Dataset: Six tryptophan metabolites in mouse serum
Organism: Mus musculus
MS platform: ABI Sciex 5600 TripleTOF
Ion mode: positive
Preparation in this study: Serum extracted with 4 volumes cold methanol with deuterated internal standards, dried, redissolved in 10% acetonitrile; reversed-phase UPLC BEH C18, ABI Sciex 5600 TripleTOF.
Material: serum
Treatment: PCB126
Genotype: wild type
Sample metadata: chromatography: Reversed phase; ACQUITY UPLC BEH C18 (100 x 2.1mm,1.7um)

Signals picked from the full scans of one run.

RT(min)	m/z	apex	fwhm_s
15.33	98.000	3.4e2	17
15.37	427.324	1.6e3	17
15.37	620.391	1.2e3	10
15.37	529.378	7.9e2	33
15.37	623.452	7.8e2	10
15.37	341.361	7.8e2	17
15.37	744.515	7.7e2	7
15.37	432.277	7.6e2	33
15.37	326.270	7.5e2	10
15.37	481.337	6.7e2	14
15.37	451.295	6.5e2	10
15.37	236.165	6.4e2	55
15.37	579.403	5.9e2	12
15.37	645.967	5.5e2	10
15.37	476.307	5.2e2	10
15.37	550.405	5.2e2	14
15.37	473.275	4.6e2	14
15.37	186.221	4.0e2	14
15.37	78.999	3.8e2	17
15.37	141.958	3.5e2	12
15.37	116.070	3.2e2	12
15.40	507.330	2.1e3	12
15.40	370.295	1.6e3	14
15.40	666.434	1.4e3	7
15.40	397.294	9.4e2	10
15.40	371.316	8.1e2	36
15.40	305.159	4.2e2	12
15.40	128.960	2.9e2	14
15.44	441.297	2.0e3	12
15.44	674.439	1.7e3	17
15.44	385.217	7.3e2	12
15.48	337.183	1.3e3	26
15.48	305.241	1.3e3	12
15.52	558.418	1.8e3	33
15.52	209.190	1.6e3	10
15.52	369.352	1.2e3	45
15.52	592.432	1.1e3	14
15.52	591.372	8.1e2	21
15.52	556.403	7.6e2	14
15.56	466.320	2.1e3	17
15.56	616.268	1.8e3	7
15.56	501.377	1.7e3	31
15.56	497.379	1.7e3	14
15.56	663.427	1.5e3	12
15.56	338.220	1.4e3	31
15.56	384.205	1.3e3	24
15.56	476.303	1.0e3	19
15.56	407.170	1.0e3	21
15.56	371.206	9.9e2	57
15.56	656.426	9.8e2	24
15.56	567.373	8.9e2	59
15.60	687.473	1.9e3	19
15.60	367.217	1.9e3	19
15.60	519.326	1.7e3	14
15.60	379.216	1.7e3	19
15.60	228.197	1.7e3	67
15.60	387.237	1.7e3	24
15.60	297.243	1.6e3	26
15.60	368.266	1.5e3	71
15.60	440.323	1.5e3	26
15.60	461.241	1.4e3	24
15.60	241.216	1.2e3	19
15.60	396.261	1.2e3	48
15.60	417.245	1.0e3	59
15.60	108.081	7.6e2	64
15.60	412.292	7.5e2	50
15.60	481.301	6.0e2	40
15.64	281.247	2.1e3	21
15.64	185.154	2.0e3	17
15.64	309.228	1.9e3	176
15.64	213.185	1.8e3	21
15.64	266.172	1.6e3	24
15.64	397.184	1.6e3	64
15.64	199.169	1.5e3	19
15.64	354.186	1.5e3	26
15.64	580.418	1.4e3	17
15.64	743.514	1.4e3	57
15.64	299.258	1.3e3	24
15.64	322.213	1.3e3	19
15.64	365.255	1.2e3	12
15.64	98.961	1.2e3	64
15.64	181.159	1.2e3	14
15.64	480.133	1.1e3	17
15.64	171.138	1.1e3	21
15.64	279.231	1.1e3	21
15.64	727.480	1.1e3	69
15.64	442.300	1.1e3	21
15.64	384.293	1.1e3	24
15.64	177.163	1.1e3	12
15.64	195.175	9.1e2	14
15.64	60.044	8.1e2	271
15.64	150.127	8.0e2	43
15.64	355.189	8.0e2	21
15.64	772.514	6.0e2	21
15.68	395.214	2.2e3	17
15.68	583.407	2.1e3	31
15.68	544.334	2.0e3	12
15.68	343.221	1.9e3	7
15.68	335.127	1.9e3	59
15.68	250.179	1.8e3	19
